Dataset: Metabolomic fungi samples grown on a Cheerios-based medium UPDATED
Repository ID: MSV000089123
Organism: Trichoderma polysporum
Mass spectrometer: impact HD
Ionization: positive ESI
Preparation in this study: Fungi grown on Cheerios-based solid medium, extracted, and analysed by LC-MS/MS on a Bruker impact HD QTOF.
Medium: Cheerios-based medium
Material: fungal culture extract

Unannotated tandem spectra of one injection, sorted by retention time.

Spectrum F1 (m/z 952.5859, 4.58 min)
mz,relative abundance
489.2716,100.0
355.2000,55.7
440.2501,48.0
687.4108,47.9
404.2172,38.1
270.1446,36.1
602.3542,31.5
291.1347,30.7
454.2710,29.1
282.1825,23.5
473.2723,22.9
639.3472,21.4
688.4132,21.2
657.3963,19.5
490.2772,18.7
653.3594,17.9
724.4006,17.6
809.4573,17.2

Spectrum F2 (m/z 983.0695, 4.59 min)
mz,relative abundance
440.2524,100.0
823.4682,87.6
355.1984,84.9
856.5054,84.2
855.5083,66.7
653.3621,62.2
738.4127,58.8
857.4996,51.1
454.2672,44.0
371.1960,39.0
456.2488,31.6
296.1988,30.5
824.4733,26.4
739.4203,26.4
841.4968,24.9
665.3990,24.6
842.4955,24.6
441.2542,23.1

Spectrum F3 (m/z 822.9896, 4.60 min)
mz,relative abundance
371.1930,100.0
470.2615,80.0
282.1819,53.6
507.3301,43.3
355.1980,38.1
683.3750,37.9
669.3914,32.8
456.2788,27.6
296.1972,25.2
395.2671,24.9
286.1379,24.8
385.2108,24.2
371.2282,23.1
471.2636,22.8
440.2497,21.5
541.3324,21.5
270.1438,18.6
454.2662,18.5

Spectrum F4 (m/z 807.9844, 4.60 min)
mz,relative abundance
355.1995,100.0
440.2518,87.0
270.1452,45.2
653.3641,36.9
341.1824,27.9
521.3464,26.4
442.2661,22.6
356.2014,19.5
282.1827,18.1
296.1990,17.5
199.1083,17.4
441.2568,15.9
655.3785,15.7
371.2307,14.7
395.2674,13.6
654.3673,12.8
724.4039,12.7
409.2838,12.4

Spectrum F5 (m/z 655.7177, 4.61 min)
mz,relative abundance
355.1986,100.0
270.1460,79.7
199.1081,37.5
296.1997,31.0
384.2256,30.1
282.1815,27.4
371.1936,23.8
299.1738,19.4
440.2520,18.1
454.2681,17.8
341.1588,16.7
584.3453,14.9
286.1415,14.2
268.1304,13.5
356.2036,13.4
123.0423,13.1
271.1474,12.6
385.2254,12.3

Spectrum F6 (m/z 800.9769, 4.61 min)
mz,relative abundance
355.1983,100.0
440.2504,61.0
270.1452,49.9
282.1826,29.4
507.3303,21.5
653.3635,19.6
655.3781,16.6
441.2548,15.0
199.1074,14.6
356.2018,14.5
371.2275,13.3
395.2665,11.2
456.2803,10.3
639.3461,10.1
493.3148,10.0
724.4001,8.2
454.2688,8.1
442.2640,7.9

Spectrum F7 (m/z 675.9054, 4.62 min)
mz,relative abundance
229.1549,100.0
355.1981,62.3
454.2668,49.0
270.1453,36.8
667.3800,15.3
199.1086,14.9
230.1582,13.3
356.2027,11.8
455.2711,10.9
669.3899,9.2
299.1720,7.4
271.1482,7.2
483.2928,6.7
384.2261,6.4
668.3831,5.4
398.2405,4.8
584.3420,4.6
313.1865,4.6

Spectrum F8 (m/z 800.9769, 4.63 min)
mz,relative abundance
355.1983,100.0
270.1455,68.3
440.2524,62.6
282.1823,41.0
507.3299,27.0
356.1999,21.4
653.3638,19.0
371.2264,17.3
655.3788,16.2
441.2547,15.4
639.3464,14.9
395.2661,14.8
199.1076,14.5
455.2658,11.3
454.2677,10.8
456.2787,10.7
724.4014,10.3
426.2336,9.7

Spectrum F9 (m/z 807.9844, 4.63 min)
mz,relative abundance
355.1974,100.0
440.2516,59.0
270.1452,52.5
521.3478,22.3
296.1967,20.5
341.1827,20.1
356.2004,19.0
441.2543,18.4
653.3624,17.2
639.3489,16.3
456.2791,14.9
655.3766,13.7
409.2825,13.1
371.2314,12.7
724.4030,11.7
282.1789,11.5
442.2640,11.5
199.1070,11.3

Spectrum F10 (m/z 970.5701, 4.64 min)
mz,relative abundance
832.4933,100.0
671.4131,78.1
355.1989,74.4
440.2507,71.6
823.4672,65.5
653.3630,58.9
473.2767,57.3
738.4133,51.7
833.4954,44.6
454.2665,40.4
824.4697,33.4
586.3615,32.5
816.4935,32.3
855.5101,29.7
672.4138,29.4
296.1971,27.9
841.4908,27.8
809.4522,23.5

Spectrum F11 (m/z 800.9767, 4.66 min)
mz,relative abundance
355.1983,100.0
440.2520,77.4
270.1457,61.0
653.3634,29.9
282.1827,29.7
507.3309,25.4
356.2026,22.9
441.2540,18.9
395.2660,18.2
199.1077,16.5
426.2360,15.9
341.1833,14.3
655.3739,14.0
654.3664,12.8
456.2844,12.7
371.2283,12.4
724.4001,12.1
639.3502,11.7

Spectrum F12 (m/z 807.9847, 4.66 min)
mz,relative abundance
355.1979,100.0
440.2510,86.7
270.1459,53.0
653.3630,29.2
296.1975,23.6
441.2533,22.4
521.3444,21.4
356.2014,20.2
341.1824,19.4
655.3778,17.3
507.3296,15.5
199.1077,14.7
282.1801,14.2
442.2646,13.7
456.2811,13.1
409.2809,12.9
654.3695,11.3
371.2296,11.0

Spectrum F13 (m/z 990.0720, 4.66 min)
mz,relative abundance
855.5082,100.0
856.5081,85.3
454.2675,73.3
355.1978,65.5
839.4675,60.8
837.4818,47.5
857.5021,47.2
752.4301,40.0
667.3782,38.3
456.2480,32.5
823.4680,30.6
738.4156,30.3
296.1975,29.4
470.2646,27.6
873.4833,27.5
440.2526,27.1
371.1933,27.0
669.3584,26.2

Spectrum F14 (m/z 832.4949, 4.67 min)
mz,relative abundance
371.1920,100.0
470.2621,89.3
296.1981,53.2
355.1982,52.7
286.1396,40.1
683.3743,33.7
471.2665,31.5
440.2523,31.0
456.2822,30.2
521.3423,29.3
669.3938,29.2
385.2085,26.6
409.2829,21.5
372.1985,21.3
541.3398,20.8
555.3489,19.5
270.1451,16.7
454.2649,16.0

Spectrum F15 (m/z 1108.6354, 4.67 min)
mz,relative abundance
440.2505,100.0
653.3617,89.4
355.1970,85.1
823.4707,84.1
738.4124,74.7
454.2660,53.8
739.4199,35.5
824.4715,30.2
654.3693,29.2
441.2541,28.5
568.3074,23.7
270.1427,21.9
1108.6453,20.6
667.3788,19.3
837.4851,16.0
825.4696,14.6
910.5033,14.4
356.2010,14.3

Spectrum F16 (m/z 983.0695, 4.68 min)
mz,relative abundance
841.4917,100.0
842.4933,71.7
355.1986,64.5
839.4620,59.6
454.2664,50.0
456.2466,49.5
440.2503,46.7
823.4706,40.7
754.4115,38.4
371.1911,34.1
653.3620,32.9
669.3568,31.7
837.4813,31.7
840.4624,29.5
667.3811,26.7
838.4808,24.0
843.4932,23.8
752.4291,23.5

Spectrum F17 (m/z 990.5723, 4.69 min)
mz,relative abundance
855.5096,100.0
856.5115,53.4
839.4640,46.1
456.2463,37.0
754.4112,34.2
669.3582,33.6
371.1938,27.6
840.4672,23.5
454.2671,21.9
857.5101,20.5
355.1978,20.4
296.1962,17.5
470.2622,14.8
752.4337,13.1
837.4806,13.0
537.3406,12.8
755.4122,12.6
823.4682,11.7

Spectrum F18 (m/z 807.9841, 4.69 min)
mz,relative abundance
355.1987,100.0
440.2506,75.2
270.1447,45.8
653.3611,25.3
296.1975,24.1
441.2523,21.1
507.3301,19.2
356.2006,17.6
341.1831,17.0
655.3750,17.0
521.3455,16.3
371.2296,16.2
454.2668,13.6
738.4187,13.6
199.1075,13.5
395.2664,12.6
456.2818,12.4
426.2348,12.1

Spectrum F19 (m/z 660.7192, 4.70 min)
mz,relative abundance
270.1449,100.0
355.1980,89.0
371.1938,88.8
286.1400,54.6
199.1070,49.4
299.1729,48.6
384.2254,45.8
296.1961,44.5
268.1313,31.3
469.2778,30.2
337.2741,28.7
211.1452,26.6
197.0912,25.1
282.1813,24.8
651.3816,24.0
454.2687,23.9
456.2464,23.6
440.2543,18.5

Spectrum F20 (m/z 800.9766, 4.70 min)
mz,relative abundance
355.1979,100.0
440.2499,85.7
270.1455,62.7
282.1827,45.8
341.1826,38.6
426.2356,35.7
507.3316,35.7
639.3483,23.2
395.2654,23.1
653.3705,22.0
441.2527,21.3
356.1993,19.5
371.2301,16.6
199.1060,14.9
655.3746,13.1
724.4022,12.5
454.2654,12.3
271.1469,11.0

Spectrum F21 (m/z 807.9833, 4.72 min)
mz,relative abundance
355.1980,100.0
440.2507,69.7
270.1451,46.1
507.3297,33.7
653.3619,31.3
282.1815,27.5
356.2012,20.9
738.4147,20.5
456.2816,19.7
371.2286,17.5
441.2536,17.4
395.2654,17.2
669.3923,16.7
454.2668,14.9
199.1082,12.2
654.3652,11.6
680.4348,11.3
508.3315,9.8

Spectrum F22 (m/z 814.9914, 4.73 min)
mz,relative abundance
355.1981,100.0
440.2508,74.8
270.1448,45.6
653.3622,37.2
521.3446,25.3
296.1971,23.5
738.4152,22.3
356.2008,20.7
456.2816,19.9
441.2540,17.6
371.2290,17.1
669.3927,16.8
409.2815,13.9
454.2667,13.5
654.3651,12.3
199.1082,12.0
282.1812,10.3
694.4512,9.4

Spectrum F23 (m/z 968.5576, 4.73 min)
mz,relative abundance
818.4770,100.0
355.1982,96.7
454.2666,96.1
671.4132,75.9
837.4806,55.0
819.4789,51.0
473.2761,46.8
440.2502,44.7
752.4306,41.9
667.3769,40.0
855.5095,34.5
270.1447,33.2
586.3603,32.1
282.1816,30.2
426.2362,28.1
672.4160,27.6
842.4855,27.2
841.4893,26.0

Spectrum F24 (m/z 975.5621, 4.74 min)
mz,relative abundance
355.1981,100.0
440.2509,85.5
454.2658,84.0
841.4939,68.6
832.4940,62.8
823.4667,59.2
653.3624,55.8
855.5091,53.2
837.4807,43.4
738.4138,42.8
842.4939,40.6
667.3770,38.9
809.4530,38.3
856.5087,37.1
752.4292,32.7
833.4968,31.9
724.3972,31.7
824.4691,30.9

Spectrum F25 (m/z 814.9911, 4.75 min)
mz,relative abundance
355.1977,100.0
440.2504,74.5
270.1449,51.4
653.3617,32.7
296.1973,26.1
521.3442,21.9
456.2813,19.7
356.2001,18.9
738.4149,18.6
669.3934,18.0
441.2522,17.1
371.2290,16.9
454.2673,13.8
409.2802,13.6
199.1074,13.4
384.2242,10.2
282.1807,9.9
654.3646,9.3

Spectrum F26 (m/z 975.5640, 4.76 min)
mz,relative abundance
855.5073,100.0
355.1977,89.7
856.5078,65.7
724.3989,65.6
809.4509,62.7
841.4922,56.6
639.3458,54.9
440.2522,54.4
454.2683,47.7
823.4684,40.2
839.4703,36.4
653.3629,36.3
738.4141,36.0
842.4904,36.0
426.2349,35.5
810.4530,35.1
296.1977,34.5
270.1445,33.0

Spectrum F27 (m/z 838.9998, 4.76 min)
mz,relative abundance
355.1978,100.0
454.2667,75.3
270.1457,48.2
555.3497,46.8
385.2097,39.7
296.1952,36.7
282.1816,33.4
669.3926,28.2
484.2774,26.4
371.2287,20.6
667.3759,20.4
837.4762,19.7
300.1569,19.6
456.2790,17.5
455.2683,17.4
356.2003,16.3
409.2799,16.1
836.4634,15.4

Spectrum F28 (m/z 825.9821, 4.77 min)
mz,relative abundance
355.1978,100.0
440.2515,59.4
270.1448,47.4
454.2667,43.9
282.1805,40.4
653.3632,28.2
565.8160,27.2
356.2020,25.1
529.3093,23.7
296.1964,22.6
507.3293,22.2
738.4155,20.6
823.4691,18.0
441.2518,15.8
199.1082,15.5
455.2682,14.3
566.3164,13.6
824.4759,12.9

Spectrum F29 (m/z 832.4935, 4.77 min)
mz,relative abundance
355.1979,100.0
440.2514,56.1
270.1450,55.2
454.2668,50.7
296.1974,43.2
282.1815,41.8
356.2013,27.5
653.3613,26.9
543.3286,26.3
565.8155,25.7
484.2776,23.1
566.3174,22.5
521.3430,21.9
738.4120,21.3
823.4708,21.1
669.3884,18.9
441.2551,18.6
529.3109,18.5

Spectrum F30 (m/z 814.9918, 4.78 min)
mz,relative abundance
355.1983,100.0
440.2516,69.9
270.1452,44.0
653.3626,31.5
521.3455,23.5
296.1974,21.8
738.4153,19.8
356.2009,19.4
456.2826,18.0
441.2545,17.5
371.2293,16.6
669.3925,16.2
454.2668,14.7
409.2822,12.0
199.1080,11.8
654.3656,11.7
507.3297,9.3
739.4180,8.7
